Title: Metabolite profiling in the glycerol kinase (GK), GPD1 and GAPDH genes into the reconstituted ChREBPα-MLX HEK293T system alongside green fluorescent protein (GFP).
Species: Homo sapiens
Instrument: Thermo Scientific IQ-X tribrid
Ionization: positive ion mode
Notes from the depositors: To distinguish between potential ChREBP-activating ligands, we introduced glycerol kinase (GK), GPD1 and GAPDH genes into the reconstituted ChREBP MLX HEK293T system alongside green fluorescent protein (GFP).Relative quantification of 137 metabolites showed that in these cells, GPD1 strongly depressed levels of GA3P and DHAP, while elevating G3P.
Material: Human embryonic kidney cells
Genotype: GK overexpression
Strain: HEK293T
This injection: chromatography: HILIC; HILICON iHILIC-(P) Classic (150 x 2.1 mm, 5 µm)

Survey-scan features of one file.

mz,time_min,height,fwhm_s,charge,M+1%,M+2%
239.139,5.86,2.9e5,30,1,18,-
338.051,5.86,2.9e5,17,-,-,-
74.024,5.86,2.7e5,9,-,-,-
88.112,5.86,2.6e5,34,-,-,-
340.048,5.86,2.5e5,18,-,-,-
285.048,5.86,2.5e5,12,-,-,-
497.061,5.86,2.4e5,11,-,-,-
446.055,5.86,2.2e5,11,-,-,-
217.082,5.86,2.0e5,12,-,-,-
90.091,5.86,2.0e5,35,-,-,-
367.151,5.86,1.9e5,11,1,23,-
605.065,5.86,1.9e5,9,-,-,-
658.068,5.86,1.9e5,11,-,-,-
552.062,5.86,1.9e5,9,1,55,78
444.058,5.86,1.7e5,11,-,-,-
607.062,5.86,1.7e5,9,-,-,-
287.045,5.86,1.6e5,11,-,-,-
100.022,5.86,1.6e5,9,-,-,-
313.131,5.86,1.6e5,8,-,-,-
283.051,5.86,1.5e5,12,-,-,-
210.076,5.86,1.4e5,8,-,-,-
162.022,5.86,1.2e5,23,-,-,-
88.076,5.86,1.1e5,34,-,-,-
495.064,5.86,9.9e4,11,-,-,-
442.061,5.86,9.1e4,11,-,-,-
609.058,5.86,9.0e4,14,-,-,-
393.052,5.86,8.9e4,12,-,-,-
218.049,5.86,8.7e4,12,-,-,-
178.034,5.86,7.5e4,8,-,-,-
298.022,5.86,7.2e4,12,-,-,-
365.208,5.86,7.1e4,11,-,-,-
306.264,5.86,7.1e4,12,-,-,-
195.123,5.86,6.8e4,40,-,-,-
240.098,5.86,6.8e4,9,-,-,-
114.893,5.86,6.7e4,17,-,-,-
556.055,5.86,6.6e4,15,-,-,-
188.129,5.86,6.5e4,11,-,-,-
341.183,5.86,6.4e4,11,-,-,-
123.965,5.86,6.3e4,17,-,-,-
172.037,5.86,6.0e4,9,-,-,-
164.038,5.86,5.5e4,12,-,-,-
130.032,5.86,5.4e4,9,-,-,-
125.000,5.86,5.3e4,32,-,-,-
295.006,5.86,5.3e4,8,-,-,-
79.229,5.86,4.9e4,12,-,-,-
275.124,5.86,4.8e4,12,-,-,-
138.066,5.86,4.7e4,34,-,-,-
88.022,5.86,4.0e4,37,-,-,-
446.137,5.86,3.9e4,6,-,-,-
482.406,5.86,3.8e4,14,-,-,-
79.451,5.86,3.5e4,11,-,-,-
158.118,5.89,4.5e5,15,-,-,-
112.896,5.89,2.6e5,17,-,-,-
191.032,5.89,2.6e5,5,-,-,-
144.066,5.89,2.1e5,41,-,-,-
205.119,5.89,2.1e5,14,-,-,-
216.030,5.89,2.1e5,8,-,-,-
712.069,5.89,1.7e5,12,-,-,-
270.134,5.89,1.7e5,9,-,-,-
170.103,5.89,1.5e5,5,-,-,-
172.133,5.89,1.4e5,9,-,-,-
134.081,5.89,1.4e5,17,-,-,-
327.167,5.89,1.2e5,14,-,-,-
656.071,5.89,1.2e5,11,-,-,-
375.188,5.89,1.2e5,6,-,-,-
180.087,5.89,1.1e5,14,-,-,-
182.191,5.89,9.9e4,41,-,-,-
114.055,5.89,9.4e4,38,-,-,-
228.113,5.89,9.3e4,14,-,-,-
195.047,5.89,9.2e4,8,-,-,-
296.065,5.89,9.2e4,8,-,-,-
167.070,5.89,8.8e4,9,-,-,-
434.178,5.89,8.4e4,6,-,-,-
873.076,5.89,8.4e4,11,1,60,60
81.034,5.89,7.8e4,6,-,-,-
164.057,5.89,7.6e4,12,-,-,-
354.103,5.89,7.2e4,9,-,-,-
132.066,5.89,7.2e4,37,-,-,-
246.170,5.89,7.1e4,15,-,-,-
383.218,5.89,7.1e4,9,-,-,-
254.102,5.89,7.0e4,11,-,-,-
221.122,5.89,7.0e4,18,-,-,-
96.922,5.89,6.8e4,27,-,-,-
165.065,5.89,6.4e4,9,-,-,-
226.108,5.89,5.8e4,23,-,-,-
339.049,5.89,4.8e4,14,-,-,-
338.342,5.89,4.7e4,11,-,-,-
723.053,5.89,4.7e4,11,-,-,-
202.108,5.89,4.5e4,12,-,-,-
275.161,5.89,4.1e4,12,-,-,-
389.057,5.89,4.0e4,11,-,-,-
174.076,5.89,3.9e4,30,-,-,-
232.004,5.92,3.0e5,8,-,-,-
209.069,5.92,1.5e5,9,-,-,-
458.154,5.92,1.0e5,12,-,-,-
358.198,5.92,8.4e4,14,-,-,-
188.176,5.92,5.6e4,17,-,-,-
182.068,5.92,4.5e4,12,-,-,-
388.155,5.92,4.2e4,9,-,-,-
144.102,5.94,6.5e5,9,-,-,-
